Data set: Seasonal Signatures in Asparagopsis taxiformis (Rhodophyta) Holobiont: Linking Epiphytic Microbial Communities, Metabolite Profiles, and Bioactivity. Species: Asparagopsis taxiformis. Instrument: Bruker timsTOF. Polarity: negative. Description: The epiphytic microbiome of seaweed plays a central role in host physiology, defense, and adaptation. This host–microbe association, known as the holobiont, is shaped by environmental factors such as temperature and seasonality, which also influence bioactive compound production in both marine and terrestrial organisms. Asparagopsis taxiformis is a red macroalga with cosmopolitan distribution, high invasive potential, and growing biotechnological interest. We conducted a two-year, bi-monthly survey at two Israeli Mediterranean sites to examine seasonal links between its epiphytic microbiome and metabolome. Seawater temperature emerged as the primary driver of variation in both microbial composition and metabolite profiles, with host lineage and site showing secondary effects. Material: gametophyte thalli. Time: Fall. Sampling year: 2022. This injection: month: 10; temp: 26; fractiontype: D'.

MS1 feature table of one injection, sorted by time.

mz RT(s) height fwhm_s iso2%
296.962 31 3.6e4 7 -
298.960 31 3.6e4 7 -
324.755 31 3.5e4 7 -
192.896 31 3.4e4 7 -
190.898 31 3.2e4 7 -
264.837 31 2.6e4 8 -
217.036 31 2.2e4 7 -
185.009 31 1.8e4 7 -
364.813 31 1.8e4 7 -
378.748 31 1.6e4 5 -
128.893 31 1.6e4 6 -
120.910 31 1.6e4 8 -
376.750 31 1.5e4 5 -
296.824 31 1.5e4 7 -
328.750 31 1.3e4 5 -
322.757 31 1.2e4 7 -
199.025 31 1.2e4 8 -
155.072 31 1.1e4 5 -
262.920 31 1.1e4 7 -
199.061 31 1.0e4 5 -
264.918 31 1.0e4 7 -
362.814 31 9.6e3 7 -
366.811 31 9.5e3 7 -
342.748 31 9.5e3 7 -
340.750 31 9.3e3 7 -
117.019 31 8.5e3 9 -
238.884 31 8.4e3 7 -
129.056 31 8.3e3 7 -
298.821 31 7.8e3 7 -
113.024 31 7.8e3 9 -
157.014 31 7.7e3 7 -
157.087 31 6.8e3 7 -
282.884 31 6.6e3 7 -
344.744 31 6.5e3 7 -
244.828 31 6.4e3 7 -
252.752 31 5.8e3 5 -
326.834 31 5.7e3 7 -
166.999 31 5.3e3 7 -
280.887 31 5.2e3 7 -
129.019 31 4.5e3 7 -
111.009 31 4.1e3 7 -
115.004 31 3.6e3 7 -
344.949 31 3.4e3 11 -
286.740 33 4.9e5 7 -
284.742 33 2.6e5 10 -
288.738 33 2.4e5 7 -
332.729 33 5.3e4 8 -
334.727 33 5.2e4 8 -
244.932 33 2.8e4 7 -
266.834 33 1.2e4 5 -
197.155 33 6.8e3 7 -
241.145 33 5.3e3 7 -
180.842 35 1.4e4 13 -
178.844 35 1.4e4 13 -
312.821 35 9.7e3 12 -
380.715 36 2.7e5 11 -
268.828 36 4.5e3 15 -
126.905 38 9.4e5 35 -
247.979 38 2.6e4 7 -
230.812 38 2.0e4 15 -
228.814 38 1.9e4 15 -
409.949 38 9.2e3 6 -
375.892 38 9.0e3 6 -
226.831 39 1.5e4 104 -
254.818 39 1.1e4 8 -
188.906 50 1.8e4 110 -
337.741 50 5.2e3 30 -
271.844 52 4.4e3 32 -
276.800 53 1.4e5 100 -
426.694 53 7.5e3 18 -
258.844 54 1.8e4 43 -
166.898 54 4.4e3 127 -
448.647 54 3.1e3 27 -
436.650 55 1.1e4 37 -
256.846 55 8.9e3 44 -
438.650 56 1.8e4 57 -
563.554 57 7.0e3 35 -
440.645 57 7.0e3 61 -
201.026 59 3.6e3 85 -
435.653 59 3.6e3 43 -
404.725 65 3.8e3 41 -
531.630 68 4.4e3 48 -
217.004 84 1.4e4 126 -
444.644 126 4.9e3 92 -
380.715 144 1.7e5 60 -
312.824 146 1.2e4 50 -
244.932 157 3.3e3 49 -
141.017 182 4.4e3 174 -
146.949 217 5.4e3 37 -
394.852 243 3.7e3 121 -
222.915 244 4.9e3 218 -
328.880 255 4.1e3 201 -
420.188 257 3.7e3 6 -
190.899 262 4.7e3 53 -
252.752 263 5.4e3 103 -
250.754 266 5.7e3 106 -
182.825 271 3.6e3 61 -
192.897 272 4.5e3 45 -
304.932 282 7.8e3 12 -
242.177 289 9.4e3 8 -
